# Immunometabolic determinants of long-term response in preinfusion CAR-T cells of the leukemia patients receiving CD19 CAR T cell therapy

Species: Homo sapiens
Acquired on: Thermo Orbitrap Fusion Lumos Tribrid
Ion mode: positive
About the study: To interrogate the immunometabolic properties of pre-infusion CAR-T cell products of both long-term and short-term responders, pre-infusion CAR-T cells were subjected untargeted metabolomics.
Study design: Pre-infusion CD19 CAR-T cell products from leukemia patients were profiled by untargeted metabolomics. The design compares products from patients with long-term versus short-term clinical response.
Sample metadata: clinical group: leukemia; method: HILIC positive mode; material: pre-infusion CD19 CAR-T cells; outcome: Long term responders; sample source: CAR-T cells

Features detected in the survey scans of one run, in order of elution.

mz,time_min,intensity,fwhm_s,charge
90.0913,9.74,5.7e5,5,1
83.0603,9.74,5.3e5,4,-
113.0709,9.74,4.2e5,19,-
86.0600,9.74,2.5e5,32,-
307.0128,9.74,1.2e5,9,1
111.0916,9.75,1.9e5,53,-
128.1182,9.76,1.4e5,7,-
266.0361,9.77,4.4e5,9,1
284.0467,9.77,2.8e5,12,1
101.0709,9.77,2.6e5,30,-
123.0404,9.77,1.9e5,10,-
299.9866,9.77,1.8e5,12,-
303.9920,9.77,1.7e5,9,-
125.0250,9.77,1.7e5,14,-
322.0026,9.77,1.5e5,9,1
382.9743,9.77,1.4e5,9,1
300.9841,9.77,1.3e5,8,-
420.9301,9.77,1.2e5,8,1
222.0013,9.78,1.3e6,15,1
115.0865,9.78,1.2e6,17,-
184.0456,9.78,1.1e6,15,1
122.0964,9.78,1.0e6,17,-
166.0516,9.78,7.3e5,14,1
203.0066,9.78,6.9e5,15,1
129.1022,9.78,6.2e5,19,-
183.0616,9.78,4.9e5,8,-
96.0443,9.78,4.8e5,6,-
307.0628,9.78,3.5e5,9,1
104.0706,9.78,3.5e5,35,-
202.0562,9.78,2.7e5,8,-
143.0357,9.78,2.5e5,15,-
282.0136,9.78,2.2e5,9,1
345.0184,9.78,2.0e5,8,1
240.0119,9.78,1.8e5,10,-
277.9677,9.78,1.6e5,8,-
124.0243,9.79,1.3e6,15,1
124.0523,9.79,9.4e5,7,-
123.0553,9.79,8.1e5,9,1
127.0866,9.79,6.5e5,19,-
95.0603,9.79,3.2e5,12,-
243.9833,9.79,2.3e5,10,-
160.0455,9.79,1.9e5,8,-
141.0658,9.79,1.7e5,138,-
138.0274,9.79,1.5e5,15,-
301.9828,9.79,1.1e5,9,-
81.0447,9.81,3.7e5,17,-
202.1081,9.81,1.3e5,37,-
99.0789,9.81,1.1e5,4,-
99.0552,9.83,4.5e5,15,-
137.0821,9.83,2.6e5,6,-
96.0556,9.83,1.2e5,33,-
100.0631,9.84,2.9e5,7,-
163.0978,9.84,1.8e5,6,-
90.0913,9.85,5.2e5,3,-
86.0600,9.89,2.3e5,32,-
118.0862,9.90,1.2e6,10,-
123.0553,9.90,6.9e5,3,-
74.0964,9.90,6.9e5,6,1
130.1590,9.90,6.5e5,14,-
124.0523,9.90,8.3e5,5,-
83.0603,9.91,5.2e5,10,1
96.0443,9.91,4.7e5,7,-
123.0553,9.92,7.1e5,2,-
140.0818,9.92,3.5e5,16,-
179.0927,9.92,2.0e5,5,-
122.0713,9.92,1.8e5,16,-
178.1088,9.92,1.2e5,9,-
99.0682,9.93,1.5e5,5,-
72.0681,9.93,1.1e5,4,-
124.0523,9.95,7.3e5,3,-
90.0913,9.98,5.3e5,2,-
90.0913,10.02,5.3e5,4,-
129.1022,10.02,5.0e5,8,-
96.0443,10.02,4.6e5,5,-
123.0804,10.02,1.2e5,38,-
74.0964,10.03,6.3e5,10,-
130.1590,10.03,5.7e5,20,-
100.0756,10.03,2.7e5,27,-
129.1022,10.10,4.3e5,5,-
99.0552,10.10,4.2e5,29,-
83.0603,10.10,4.1e5,3,-
96.0443,10.10,4.0e5,3,-
123.0553,10.16,8.0e5,32,-
90.0913,10.16,5.2e5,10,-
96.0443,10.16,4.4e5,3,-
83.0603,10.17,4.2e5,7,-
137.0821,10.19,2.1e5,3,-
196.1193,10.19,2.1e5,3,-
197.1033,10.20,3.7e5,3,-
74.0964,10.25,4.5e5,12,-
118.0862,10.27,1.3e6,8,-
90.0913,10.27,4.4e5,14,-
83.0603,10.27,4.0e5,9,-
96.0444,10.27,3.9e5,5,-
95.0603,10.27,2.0e5,3,-
113.1074,10.36,8.4e5,3,-
96.0443,10.41,3.7e5,5,-
74.0964,10.42,3.9e5,3,-
96.0443,10.46,4.1e5,4,-
83.0603,10.46,3.7e5,9,-
113.0709,10.46,3.2e5,6,-
95.0603,10.46,2.6e5,17,-
99.0682,10.49,1.1e5,8,-
96.0443,10.52,3.7e5,3,-
113.0709,10.52,3.1e5,4,-
100.0756,10.59,3.0e5,9,-
90.0913,10.60,5.6e5,4,-
96.0443,10.60,5.4e5,6,-
129.1022,10.60,5.2e5,15,-
140.0818,10.60,3.3e5,8,-
125.0709,10.60,3.2e5,15,-
81.0446,10.61,2.9e5,8,-
179.0928,10.61,2.5e5,7,-
196.1192,10.61,1.6e5,7,-
87.0916,10.63,1.2e6,20,-
101.0709,10.63,3.3e5,77,-
102.0549,10.63,2.7e5,4,-
127.0866,10.66,6.6e5,20,1
165.9653,10.67,1.2e5,59,-
217.1048,10.69,3.0e5,2,-
74.0964,10.70,9.6e5,9,1
90.0913,10.70,6.6e5,5,-
129.1022,10.70,6.3e5,11,-
83.0603,10.70,5.9e5,10,-
111.0552,10.70,4.0e5,28,-
100.0756,10.70,3.9e5,14,-
137.0708,10.70,1.9e5,18,-
428.0368,10.70,1.2e5,24,-
165.0509,10.71,1.6e6,34,-
157.9746,10.71,6.1e5,59,-
142.0349,10.71,5.4e5,25,-
126.0549,10.71,4.3e5,15,-
139.9879,10.71,4.3e5,58,-
329.0054,10.71,3.5e5,59,-
327.0083,10.71,3.5e5,59,-
222.0014,10.71,3.1e5,23,1
124.0243,10.71,2.8e5,29,-
167.0484,10.71,2.4e5,23,-
210.9931,10.71,2.4e5,59,-
262.9070,10.71,2.3e5,30,-
154.9774,10.71,2.3e5,58,-
236.9571,10.71,2.1e5,42,-
142.0264,10.71,2.1e5,46,-
163.9684,10.71,2.1e5,58,-
381.1005,10.71,1.3e5,22,-
184.0456,10.72,3.2e5,31,-
202.9941,10.72,1.6e5,54,-
203.0066,10.72,1.6e5,17,-
87.0917,10.72,8.5e5,6,-
127.0866,10.72,6.2e5,20,-
96.0443,10.72,6.0e5,8,-
137.0589,10.72,1.6e5,59,-
120.0556,10.72,1.1e5,66,-
128.0706,10.72,1.0e5,59,-
155.0815,10.73,2.7e5,67,-
98.9841,10.74,1.5e5,59,-
90.0913,10.77,6.1e5,7,-
142.9481,10.77,4.5e5,59,-
293.9076,10.77,1.4e5,33,-
200.9967,10.78,1.0e6,59,-
204.9947,10.78,1.4e5,59,-
175.9853,10.79,2.7e5,56,-
291.9071,10.79,2.6e5,57,-
72.0443,10.79,2.0e5,59,-
184.0734,10.79,1.8e5,30,-
229.0038,10.79,1.7e5,59,-
259.9573,10.79,1.3e5,23,-
154.0444,10.80,2.1e5,59,-
137.0708,10.80,1.8e5,4,-
84.0443,10.80,1.2e5,81,-
119.0896,10.81,1.6e5,59,-
122.0812,10.81,1.4e5,52,-
331.0024,10.81,1.2e5,58,-
144.0656,10.82,1.2e5,57,-
166.0516,10.85,1.6e5,36,-
90.0913,10.86,6.4e5,8,-
200.0047,10.86,1.8e5,57,-
536.1654,10.87,6.1e5,59,-
100.0757,10.87,3.8e5,8,-
159.9700,10.87,2.4e5,57,-
185.0922,10.87,2.2e5,67,-
175.0012,10.87,1.5e5,54,-
74.0964,10.88,8.0e5,10,-
202.0001,10.88,1.7e5,37,-
252.0198,10.89,3.7e5,59,-
228.0198,10.89,2.6e5,56,-
87.0917,10.91,8.2e5,10,-
177.9808,10.92,1.1e5,55,-
96.0443,10.94,5.9e5,10,-
126.0550,10.94,3.9e5,18,-
74.0964,10.95,7.7e5,3,-
194.1176,10.95,1.3e5,59,-
86.0600,10.96,3.2e5,29,-
126.1365,10.96,3.2e5,65,-
173.0921,10.96,1.5e5,59,-
167.0896,10.97,1.5e5,59,-
371.1013,10.99,1.5e5,59,1
74.0964,11.01,7.8e5,5,-
196.0040,11.01,1.5e5,58,-
87.0917,11.02,8.4e5,5,-
